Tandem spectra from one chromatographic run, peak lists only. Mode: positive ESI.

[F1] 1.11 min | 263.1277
157.1014, 100; 263.1308, 77; 171.1160, 55; 133.1012, 49; 227.1069, 49; 177.0897, 38; 158.9971, 34; 245.1180, 31; 199.1120, 29; 149.0965, 27; 85.0269, 24; 147.0800, 21; 175.1136, 21; 174.1039, 20

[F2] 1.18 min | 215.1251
215.1253, 100; 172.0131, 57; 181.0169, 55; 98.9739, 47; 165.0662, 37; 97.9609, 34; 44.0490, 33; 201.0416, 30; 54.9367, 23; 95.0483, 22; 96.9592, 18; 68.9649, 9; 92.0773, 8; 97.1189, 5

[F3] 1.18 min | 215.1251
62.9822, 100; 66.0328, 67; 56.9639, 66; 79.0518, 46; 105.0699, 45; 83.9836, 34; 110.9724, 28; 82.9796, 17; 112.0754, 17; 91.9329, 9; 66.0708, 5; 108.0386, 5

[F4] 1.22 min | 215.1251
45.0344, 100; 97.0282, 37; 131.7483, 17; 106.5314, 14; 81.3509, 12; 45.0613, 10; 86.4833, 3

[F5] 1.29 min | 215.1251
93.0693, 100; 68.9649, 97; 60.9855, 96; 169.1305, 84; 78.0410, 78; 142.0765, 73; 118.0665, 27; 93.0907, 14; 69.0016, 10; 93.1211, 9; 61.0203, 9; 78.0741, 4; 142.1343, 4; 61.0443, 3

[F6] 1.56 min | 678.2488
514.1797, 100; 556.1909, 86; 524.1635, 75; 573.1923, 53; 524.1971, 40; 552.1943, 33; 526.1777, 22; 628.2121, 21; 618.2274, 19; 555.1851, 18; 557.1901, 16; 596.1869, 15; 584.2196, 13; 523.1616, 12

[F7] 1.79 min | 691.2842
691.2927, 100; 659.2700, 16; 540.2345, 10; 573.2344, 6; 627.2444, 5; 539.2238, 4; 673.2142, 2; 660.2743, 2; 659.2288, 2; 673.2532, 2; 673.3499, 1; 526.1756, 1; 673.2853, 1; 600.2222, 1

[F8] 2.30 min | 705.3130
504.2124, 100; 538.2183, 71; 488.1798, 56; 554.2485, 42; 553.2399, 28; 460.1859, 23; 641.2602, 21; 152.1068, 20; 536.2376, 11; 539.2227, 10; 526.2539, 10; 503.2048, 10; 563.2266, 7; 476.2173, 7

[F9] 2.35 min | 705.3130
705.3117, 100; 641.2590, 85; 554.2477, 54; 673.2844, 31; 552.2322, 12; 553.2393, 8; 642.2581, 5; 555.2519, 3; 598.2523, 2; 504.2101, 2; 674.2877, 2

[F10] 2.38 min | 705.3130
504.2135, 100; 538.2188, 84; 488.1824, 55; 641.2606, 31; 553.2421, 28; 554.2499, 24; 460.1875, 16; 536.2386, 14; 539.2289, 14; 494.2270, 13; 552.2339, 13; 152.1070, 12; 591.2248, 10; 623.2502, 9

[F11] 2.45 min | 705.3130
641.2599, 100; 554.2491, 65; 673.2854, 20; 553.2416, 16; 504.2115, 14; 552.2345, 13; 705.3101, 11; 623.2490, 8; 642.2617, 5; 591.2231, 4; 538.2183, 3; 598.2488, 3; 641.3810, 3; 555.2524, 3

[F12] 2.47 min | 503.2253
111.0409, 100; 249.0883, 92; 157.1008, 86; 179.0829, 56; 83.0099, 50; 355.1504, 18; 97.0256, 16; 111.0049, 13; 327.1542, 12; 267.0984, 9; 239.1022, 6; 142.0780, 5; 267.1335, 5; 245.1141, 4

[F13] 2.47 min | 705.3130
504.2119, 100; 538.2183, 58; 641.2599, 52; 554.2494, 37; 488.1797, 31; 553.2418, 28; 494.2284, 26; 563.2269, 25; 539.2250, 24; 531.2032, 21; 552.2336, 20; 502.1965, 17; 623.2489, 17; 522.2239, 17

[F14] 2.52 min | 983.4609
111.0410, 100; 179.0830, 62; 327.1575, 40; 249.0894, 24; 111.0055, 20; 83.0090, 17; 267.1324, 14; 287.1357, 12; 513.7693, 9; 797.2394, 8; 531.1472, 8; 559.2177, 8; 426.2096, 7; 157.1014, 7

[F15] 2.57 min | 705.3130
705.3116, 100; 554.2500, 35; 641.2586, 15; 673.2833, 8; 553.2394, 4; 687.2925, 3; 555.2507, 2; 552.2321, 2; 513.2653, 2; 643.2390, 1; 504.2091, 1; 595.2446, 1; 687.4099, 1; 492.2113, 1

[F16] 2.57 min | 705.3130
504.2127, 100; 488.1807, 67; 554.2493, 41; 538.2189, 34; 553.2431, 23; 641.2622, 21; 539.2266, 18; 152.1061, 15; 526.2549, 15; 476.2151, 14; 552.2324, 14; 522.2169, 14; 536.2371, 13; 460.1862, 12

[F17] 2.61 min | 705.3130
554.2501, 100; 641.2604, 57; 504.2127, 22; 553.2401, 22; 705.3103, 17; 673.2852, 16; 555.2507, 8; 552.2321, 5; 623.2495, 3; 554.3661, 3; 642.2621, 3

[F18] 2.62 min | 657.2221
657.2213, 100; 639.2771, 3; 598.2371, 3; 625.2248, 3; 625.2574, 2; 629.2202, 2; 639.2402, 2; 640.2224, 2; 585.2264, 2; 527.1558, 2; 333.1568, 1; 176.1281, 1; 542.1676, 1; 611.2580, 1

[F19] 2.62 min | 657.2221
629.2232, 100; 527.1567, 74; 579.2593, 19; 614.2002, 18; 639.2802, 13; 483.1659, 11; 607.2562, 10; 479.2052, 8; 611.2770, 8; 542.2175, 8; 657.2185, 8; 598.2728, 8; 428.1572, 8; 520.2387, 5

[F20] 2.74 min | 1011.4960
327.1575, 100; 517.2422, 97; 355.1518, 25; 249.0887, 21; 111.0410, 18; 179.0830, 15; 267.0993, 11; 415.1728, 10; 267.1354, 9; 518.2439, 4; 83.0098, 3; 328.1604, 3; 157.1007, 2

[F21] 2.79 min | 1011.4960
517.2415, 100; 1011.4924, 19; 327.1562, 15; 518.2443, 5; 355.1516, 4; 415.1722, 3; 249.0876, 2

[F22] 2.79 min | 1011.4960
327.1564, 100; 517.2408, 100; 355.1516, 21; 249.0884, 17; 111.0410, 17; 179.0826, 13; 267.0986, 9; 415.1718, 9; 267.1346, 9; 518.2440, 4; 83.0095, 4; 328.1591, 3; 239.1033, 3; 111.0048, 2

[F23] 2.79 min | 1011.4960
249.0882, 100; 111.0407, 88; 179.0826, 77; 327.1562, 64; 83.0097, 36; 157.1004, 32; 267.0985, 16; 355.1509, 14; 267.1346, 12; 111.0046, 9; 239.1026, 7; 415.1718, 6; 250.0922, 3; 180.0852, 3

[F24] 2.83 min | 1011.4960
517.2402, 100; 327.1566, 91; 249.0884, 18; 355.1498, 17; 111.0403, 14; 179.0824, 14; 415.1705, 13; 267.0984, 10; 83.0098, 6; 267.1338, 6; 518.2445, 6; 517.3540, 3; 327.2255, 3; 157.1005, 2

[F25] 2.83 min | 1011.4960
111.0406, 100; 249.0883, 92; 179.0825, 56; 327.1567, 39; 83.0096, 38; 157.1005, 33; 355.1511, 20; 267.1001, 12; 517.2027, 8; 267.1330, 7; 111.0046, 7; 159.1015, 6; 250.0934, 5; 111.0950, 4

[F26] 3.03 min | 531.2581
125.0569, 100; 249.0886, 82; 157.1008, 49; 179.0828, 27; 83.0098, 23; 341.1723, 14; 267.0990, 10; 369.1671, 8; 111.0044, 6; 281.1515, 5; 250.0922, 3; 239.1043, 3; 142.0771, 2

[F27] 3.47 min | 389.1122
223.0633, 100; 281.0512, 45; 149.0447, 40; 297.0821, 24; 207.0321, 14; 355.0700, 11; 224.0644, 6; 282.0528, 3; 167.0551, 3

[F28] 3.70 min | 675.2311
643.2034, 100; 675.2300, 19; 644.2045, 12; 583.1826, 12; 643.3285, 3; 616.2172, 3; 503.7596, 2

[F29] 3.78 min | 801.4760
801.4768, 100; 491.2607, 26; 551.2815, 11; 333.2023, 3; 243.0819, 2; 689.3914, 1; 493.2772, 1; 492.2649, 1; 81.0684, 1; 469.2827, 1; 552.2871, 1; 67.0546, 1; 91.0378, 1; 331.1900, 1

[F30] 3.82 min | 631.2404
471.2370, 100; 499.2340, 46; 443.2433, 45; 497.2168, 40; 454.2119, 40; 397.2002, 39; 265.1329, 38; 482.2094, 36; 472.2428, 33; 541.2435, 31; 430.2115, 29; 427.2388, 29; 531.2592, 28; 510.2018, 28

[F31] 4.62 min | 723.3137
621.2703, 100; 561.2484, 73; 593.2740, 46; 562.2572, 18; 535.2701, 10; 603.2568, 8; 620.2850, 7; 534.2245, 6; 550.2550, 6; 622.2731, 6; 589.2449, 6; 545.2525, 6; 588.2564, 6; 551.2628, 6

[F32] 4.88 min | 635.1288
635.1289, 100; 575.2242, 15; 489.1893, 13; 99.0805, 10; 104.1058, 8; 576.2345, 8; 197.1400, 8; 506.1955, 8; 528.1772, 8; 548.2452, 7; 550.2986, 7; 559.2375, 6; 322.2615, 6; 213.0891, 5

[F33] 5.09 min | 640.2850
566.2476, 100; 466.2316, 19; 504.2462, 13; 565.2439, 11; 522.2582, 9; 481.2541, 8; 480.2475, 7; 553.2762, 7; 548.2389, 6; 421.2333, 5; 538.2498, 4; 478.2303, 4; 494.2593, 4; 465.2286, 4

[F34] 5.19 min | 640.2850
566.2477, 100; 466.2309, 13; 504.2471, 11; 522.2570, 10; 481.2548, 10; 538.2518, 10; 565.2441, 9; 480.2494, 5; 493.2180, 4; 640.2843, 4; 421.2357, 4; 581.2733, 3; 567.2491, 3; 465.2274, 3

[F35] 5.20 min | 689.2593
602.2492, 100; 601.2416, 61; 598.2172, 56; 587.2260, 28; 353.2307, 27; 579.2590, 24; 689.2565, 21; 657.2322, 21; 603.2524, 20; 569.2206, 14; 614.2151, 14; 525.1890, 9; 543.2380, 9; 629.2349, 8

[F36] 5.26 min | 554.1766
355.0697, 100; 371.1006, 45; 223.0636, 45; 281.0507, 20; 266.9984, 12; 73.0463, 8; 356.0705, 8; 297.0820, 5; 207.0310, 5; 341.0166, 3; 429.0884, 3; 372.1016, 2

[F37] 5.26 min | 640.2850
566.2479, 100; 538.2525, 27; 493.2211, 14; 596.2954, 8; 640.2859, 8; 565.2435, 7; 421.2353, 7; 478.2330, 6; 522.2543, 6; 510.2611, 6; 567.2559, 5; 466.2308, 5; 522.2184, 5; 537.2499, 5

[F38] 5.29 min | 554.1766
355.0696, 100; 223.0632, 42; 371.1006, 39; 281.0506, 21; 266.9986, 12; 73.0464, 8; 356.0703, 7; 297.0811, 5; 207.0324, 4; 429.0870, 4; 341.0178, 3; 372.1025, 2; 224.0642, 2

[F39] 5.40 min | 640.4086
553.2758, 100; 536.2735, 85; 504.2472, 52; 508.2788, 50; 580.2632, 48; 466.2319, 45; 562.2526, 30; 422.2424, 28; 552.2701, 27; 538.2529, 27; 452.2163, 24; 509.2857, 20; 622.2741, 18; 421.2363, 17

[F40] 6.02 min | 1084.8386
585.4526, 100; 1084.8402, 20; 567.4430, 11; 307.2265, 10; 338.3419, 10; 335.2583, 8; 729.4973, 4; 305.2127, 4; 922.7838, 3; 586.4570, 3; 337.2711, 3; 585.5699, 3; 469.2771, 3; 231.1744, 2

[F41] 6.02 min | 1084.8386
585.4525, 100; 338.3432, 23; 567.4407, 23; 335.2589, 16; 307.2277, 14; 309.2420, 6; 231.1742, 6; 333.2436, 5; 233.1895, 5; 586.4559, 5; 489.3575, 3; 585.5555, 3; 205.1944, 3; 215.1777, 3

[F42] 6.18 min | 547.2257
307.1583, 100; 223.0641, 92; 355.0702, 58; 281.0512, 29; 233.1379, 24; 193.0165, 22; 207.0318, 19; 381.1779, 16; 253.0199, 15; 309.0827, 15; 267.0338, 14; 177.0744, 10; 73.0461, 10; 235.0627, 8

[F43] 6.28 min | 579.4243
579.4229, 100; 267.1573, 35; 323.1830, 29; 313.2722, 25; 235.1326, 23; 85.0644, 23; 71.0867, 23; 239.2389, 21; 67.0523, 15; 535.3902, 15; 267.2097, 12; 215.1375, 11; 442.0310, 8; 239.2854, 5

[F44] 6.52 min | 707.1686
707.1716, 100; 242.2871, 13; 358.0607, 13; 282.0558, 12; 43.0529, 12; 267.9995, 9; 271.0038, 7; 226.0619, 6; 343.0115, 6; 148.0626, 6; 345.0065, 5; 703.8148, 3; 704.0443, 2; 87.0156, 2

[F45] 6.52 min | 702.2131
371.1013, 100; 429.0888, 88; 355.0694, 84; 445.1204, 40; 223.0647, 34; 149.0444, 31; 341.0176, 28; 297.0816, 24; 73.0457, 20; 281.0523, 17; 266.9988, 12; 430.0899, 9; 384.1240, 6; 147.0677, 6

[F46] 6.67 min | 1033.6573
1033.6614, 100; 478.3271, 10; 93.0697, 10; 723.4434, 7; 187.2255, 5; 1029.0961, 3; 554.5079, 3; 478.3631, 3; 963.5822, 2; 977.4758, 2; 1031.6691, 2; 674.1927, 2; 725.9340, 1; 1027.0773, 1

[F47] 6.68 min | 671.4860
671.4875, 100; 539.3727, 26; 629.9993, 21; 640.2492, 14; 119.0851, 13; 667.0879, 9; 502.3582, 8; 563.0795, 7; 570.4734, 5; 667.6586, 4; 667.5425, 4; 334.7647, 2; 539.4901, 1; 640.3701, 1

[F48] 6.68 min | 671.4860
542.3954, 100; 671.4848, 53; 460.3131, 37; 629.8506, 28; 572.3959, 18; 46.0160, 18; 583.3894, 17; 543.7823, 16; 517.3103, 12; 95.8725, 10; 222.2241, 8; 173.1176, 8; 542.6595, 6; 542.4983, 5

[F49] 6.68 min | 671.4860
543.3619, 100; 531.3787, 84; 539.2857, 75; 583.4037, 73; 431.2766, 72; 544.3712, 55; 431.2431, 36; 267.1567, 32; 513.3290, 28; 540.1229, 27; 335.1722, 13; 286.2393, 10; 375.3363, 9; 531.4303, 6

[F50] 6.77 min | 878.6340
102.0903, 100; 60.0431, 58; 878.6340, 10; 228.1668, 9; 100.0243, 3; 60.0770, 3; 604.6702, 3; 724.0352, 3; 102.1419, 2

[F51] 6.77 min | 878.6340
60.0440, 100; 102.0903, 35; 73.0450, 25; 355.0667, 18; 55.0470, 8; 205.1486, 4; 640.4572, 4; 60.0792, 4; 355.1035, 4; 102.1210, 2; 60.0926, 2; 102.1392, 2

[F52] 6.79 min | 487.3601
487.3632, 100; 148.0746, 13; 484.7329, 4; 274.1562, 1

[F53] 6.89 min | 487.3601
487.3634, 100; 130.0643, 15; 466.4782, 14; 305.2884, 8; 271.8931, 5; 305.8253, 3; 130.1070, 1

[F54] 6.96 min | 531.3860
531.3911, 100; 253.1038, 17; 209.1145, 14; 191.1010, 10; 345.2051, 6; 186.2200, 4; 529.0601, 3; 528.5775, 3; 253.1386, 2; 103.8515, 2; 191.1606, 1

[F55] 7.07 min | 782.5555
60.0445, 100; 102.0910, 21; 60.0676, 10; 101.0705, 5

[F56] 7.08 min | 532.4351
60.0453, 100; 102.0903, 25; 165.1649, 24; 191.1019, 23; 301.1547, 17; 158.0587, 16; 254.1052, 14; 431.3514, 7; 60.0736, 6; 165.1903, 4; 413.3408, 4; 408.2420, 2

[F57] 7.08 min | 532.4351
60.0438, 100; 196.0795, 8; 355.8717, 7; 191.1038, 4

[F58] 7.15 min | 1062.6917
1062.6934, 100; 1044.6779, 59; 935.6215, 42; 976.6122, 42; 934.6071, 29; 343.0942, 24; 1016.6403, 24; 961.5851, 23; 924.5785, 16; 393.2247, 16; 752.3867, 14; 879.5629, 14; 936.5875, 14; 783.4714, 12

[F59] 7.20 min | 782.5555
782.5545, 100; 102.0914, 98; 60.0444, 53; 60.0663, 5; 101.0709, 4; 102.1418, 3; 681.5242, 3; 677.5507, 2; 682.4631, 2; 218.2760, 2

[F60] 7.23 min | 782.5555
102.0911, 100; 60.0438, 52; 624.4338, 12; 449.2299, 12; 424.1243, 8; 101.9013, 8; 212.9221, 6; 101.0679, 4; 366.1404, 3; 139.8330, 2

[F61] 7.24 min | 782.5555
60.0438, 100; 135.9860, 11; 465.9573, 4; 120.1174, 4; 271.2348, 3; 750.3979, 3

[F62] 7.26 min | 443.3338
443.3376, 100; 261.1298, 4; 260.2315, 4

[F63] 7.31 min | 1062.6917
1062.7007, 100; 936.5889, 42; 573.3159, 25; 974.6258, 22; 975.6389, 21; 1016.6392, 18; 810.4872, 16; 101.0708, 15; 935.5845, 15; 934.6041, 12; 813.5060, 12; 960.5901, 11; 88.0740, 10; 1044.6982, 10

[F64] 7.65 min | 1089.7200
1089.7218, 100; 1002.6686, 11; 963.6222, 10; 1071.7079, 8; 618.4640, 6; 1003.6595, 6; 785.4456, 4; 736.4748, 3; 1043.6641, 2; 1065.2408, 2; 997.4648, 1; 725.4024, 1; 114.0861, 1; 962.6519, 1

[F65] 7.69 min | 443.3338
443.3327, 100; 261.1258, 16

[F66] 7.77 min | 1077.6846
1077.6890, 100; 934.6133, 23; 1031.6689, 20; 967.5695, 17; 974.6404, 9; 923.5833, 8; 922.5585, 7; 1020.6541, 5; 1019.6352, 5; 802.1628, 4; 977.2292, 4; 291.7354, 3; 923.4459, 3; 980.1999, 3

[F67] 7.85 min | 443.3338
443.3357, 100; 171.5398, 17

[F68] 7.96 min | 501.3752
501.3746, 100; 501.3322, 15; 501.8640, 3; 501.4866, 2; 501.5581, 2; 501.8139, 1

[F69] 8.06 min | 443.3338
443.3344, 100; 443.3024, 23; 443.3861, 6

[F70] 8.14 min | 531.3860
531.3862, 100; 531.3510, 12; 531.5061, 3; 531.7905, 1; 531.5995, 1; 531.8306, 1

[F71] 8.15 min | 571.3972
46.0360, 100; 571.3996, 69; 45.0324, 59; 264.2775, 38; 305.3176, 18; 46.0614, 8; 264.3267, 6; 150.1804, 2

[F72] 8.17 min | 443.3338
443.3392, 100; 261.1310, 56; 321.9809, 15; 261.2058, 4; 214.7617, 4

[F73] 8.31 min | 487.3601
487.3633, 100; 188.2258, 7; 417.4829, 2; 85.0925, 1; 238.2775, 1

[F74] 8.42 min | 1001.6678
1001.6738, 100; 974.0031, 14; 974.1185, 8; 995.4050, 6; 955.5726, 5; 974.1653, 5; 995.2198, 3; 974.2007, 3; 323.7198, 3; 572.2574, 2; 996.1571, 2; 832.4709, 2; 944.0471, 2; 536.0544, 2

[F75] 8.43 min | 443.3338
443.3336, 100; 113.0349, 11

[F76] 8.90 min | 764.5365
102.0908, 100; 60.0438, 57; 764.5399, 40; 705.4958, 8; 101.0686, 6; 102.1302, 4; 663.4561, 3; 760.0177, 3; 103.0957, 3

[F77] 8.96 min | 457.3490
457.3524, 100; 457.7666, 12; 457.4742, 9; 457.6894, 5; 457.4413, 3

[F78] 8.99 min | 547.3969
547.3989, 100; 291.1549, 38; 205.0501, 26; 170.1298, 7; 329.1568, 5; 291.2216, 4

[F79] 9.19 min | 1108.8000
60.0439, 100; 102.0912, 67; 101.0718, 11; 102.1299, 3; 60.0819, 3; 43.0168, 2

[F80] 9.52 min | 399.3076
265.5749, 100; 115.9214, 44; 194.6894, 24; 192.7726, 10; 191.0173, 5

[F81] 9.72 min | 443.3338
443.3376, 100; 430.7205, 17; 57.0701, 6

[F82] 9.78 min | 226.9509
46.9849, 100; 47.0105, 5

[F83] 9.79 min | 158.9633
82.0507, 100; 82.0841, 5; 69.0379, 5

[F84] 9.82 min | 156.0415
51.9385, 100; 144.7167, 32; 105.4931, 30; 52.6751, 25; 45.5199, 9

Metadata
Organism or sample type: Thapsia garganica
Preparation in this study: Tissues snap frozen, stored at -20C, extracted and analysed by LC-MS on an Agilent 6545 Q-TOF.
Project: Thapsia Chemical Defense
Tags: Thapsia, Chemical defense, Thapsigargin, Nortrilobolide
